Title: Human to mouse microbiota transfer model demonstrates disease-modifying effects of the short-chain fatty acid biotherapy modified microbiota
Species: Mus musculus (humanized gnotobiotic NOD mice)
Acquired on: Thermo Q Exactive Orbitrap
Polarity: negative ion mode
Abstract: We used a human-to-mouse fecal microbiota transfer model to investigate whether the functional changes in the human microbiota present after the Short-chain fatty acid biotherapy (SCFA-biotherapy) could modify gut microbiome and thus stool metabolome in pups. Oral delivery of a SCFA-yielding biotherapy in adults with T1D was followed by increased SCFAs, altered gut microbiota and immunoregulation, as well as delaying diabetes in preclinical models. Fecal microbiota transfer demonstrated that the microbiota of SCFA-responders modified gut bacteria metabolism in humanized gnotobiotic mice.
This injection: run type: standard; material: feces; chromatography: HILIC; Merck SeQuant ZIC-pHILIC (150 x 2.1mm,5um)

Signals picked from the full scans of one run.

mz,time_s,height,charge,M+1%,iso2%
215.0119,739,1.0e5,-,-,-
632.7930,739,8.3e4,-,-,-
373.8843,739,7.8e4,-,-,-
791.7399,739,5.1e4,-,-,-
396.8602,739,4.7e4,-,-,-
970.6809,739,3.9e4,-,-,-
246.9423,739,3.6e4,-,-,-
983.6694,739,3.6e4,-,-,-
384.8744,739,3.3e4,-,-,-
233.0666,740,2.1e5,-,-,-
359.0771,740,1.4e5,1,24,-
375.8682,740,1.2e5,-,-,-
177.0195,740,8.7e4,-,-,-
145.9836,740,7.6e4,-,-,-
758.7532,740,7.0e4,-,-,-
746.7465,740,5.7e4,-,-,-
696.7759,740,5.5e4,-,-,-
651.7776,740,5.2e4,-,-,-
320.9025,740,5.1e4,-,-,-
670.7566,740,5.0e4,-,-,-
143.0348,740,4.9e4,-,-,-
598.7959,740,4.4e4,-,-,-
980.6528,740,3.7e4,-,-,-
894.6954,740,3.7e4,-,-,-
260.9592,740,3.4e4,-,-,-
473.3103,740,3.3e4,-,-,-
947.6728,740,3.3e4,-,-,-
754.7375,740,3.1e4,-,-,-
882.6845,740,3.0e4,-,-,-
378.8861,740,1.6e5,-,-,-
685.7764,740,9.2e4,-,-,-
133.0292,740,8.1e4,-,-,-
228.9557,740,7.7e4,-,-,-
368.3833,740,7.6e4,2,36,-
217.0083,740,5.4e4,-,-,-
723.7385,740,4.3e4,-,-,-
258.9611,740,3.8e4,-,-,-
663.8049,740,3.5e4,-,-,-
785.7266,740,3.5e4,-,-,-
168.9731,740,3.3e4,-,-,-
683.4362,740,3.3e4,-,-,-
459.8587,740,3.3e4,-,-,-
927.6782,740,3.2e4,-,-,-
343.8794,740,3.1e4,-,-,-
908.7064,741,9.2e4,-,-,-
562.7960,741,7.8e4,-,-,-
587.8020,741,6.6e4,-,-,-
694.7606,741,4.6e4,-,-,-
707.7654,741,3.9e4,-,-,-
779.7272,741,3.8e4,-,-,-
877.7028,741,3.8e4,-,-,-
116.0716,741,3.7e4,-,-,-
674.7937,741,3.5e4,-,-,-
1014.6707,742,1.1e5,-,-,-
336.8958,742,1.0e5,-,-,-
453.8499,742,8.0e4,-,-,-
568.8329,742,7.8e4,-,-,-
613.7989,742,6.4e4,1,49,-
849.7023,742,3.6e4,-,-,-
179.0221,743,1.5e5,-,-,-
559.8135,743,1.3e5,-,-,-
348.3873,743,9.0e4,-,-,-
799.7284,743,5.0e4,-,-,-
897.7010,743,3.6e4,-,-,-
207.9536,743,3.3e4,-,-,-
665.7775,744,1.1e5,-,-,-
179.0134,744,9.4e4,-,-,-
620.7832,744,5.4e4,-,-,-
420.8764,744,4.7e4,-,-,-
704.7611,744,4.0e4,-,-,-
365.8740,744,4.0e4,-,-,-
716.7550,744,4.0e4,-,-,-
732.7441,744,3.8e4,-,-,-
144.9872,744,3.1e4,-,-,-
860.7007,744,3.1e4,-,-,-
408.8544,745,1.7e5,-,-,-
682.7671,745,7.8e4,-,-,-
507.8349,745,4.9e4,-,-,-
567.8008,745,4.6e4,-,-,-
610.8237,745,3.8e4,-,-,-
556.8064,746,1.3e5,-,-,-
841.7126,746,6.1e4,-,-,-
754.7351,746,3.1e4,-,-,-
1098.6497,747,6.0e4,-,-,-
100.9789,747,5.3e4,-,-,-
495.8380,747,4.2e4,-,-,-
462.8696,748,8.7e4,-,-,-
473.8588,748,6.2e4,-,-,-
250.9397,748,6.0e4,-,-,-
668.7668,748,3.8e4,-,-,-
930.6885,749,2.2e5,-,-,-
648.7714,749,3.6e4,-,-,-
173.0817,750,8.2e4,-,-,-
124.0015,750,5.8e4,-,-,-
295.9068,751,7.0e4,-,-,-
526.8344,751,6.7e4,-,-,-
376.8659,751,4.2e4,-,-,-
796.7192,751,3.8e4,-,-,-
373.8588,751,3.7e4,-,-,-
580.8115,751,3.5e4,-,-,-
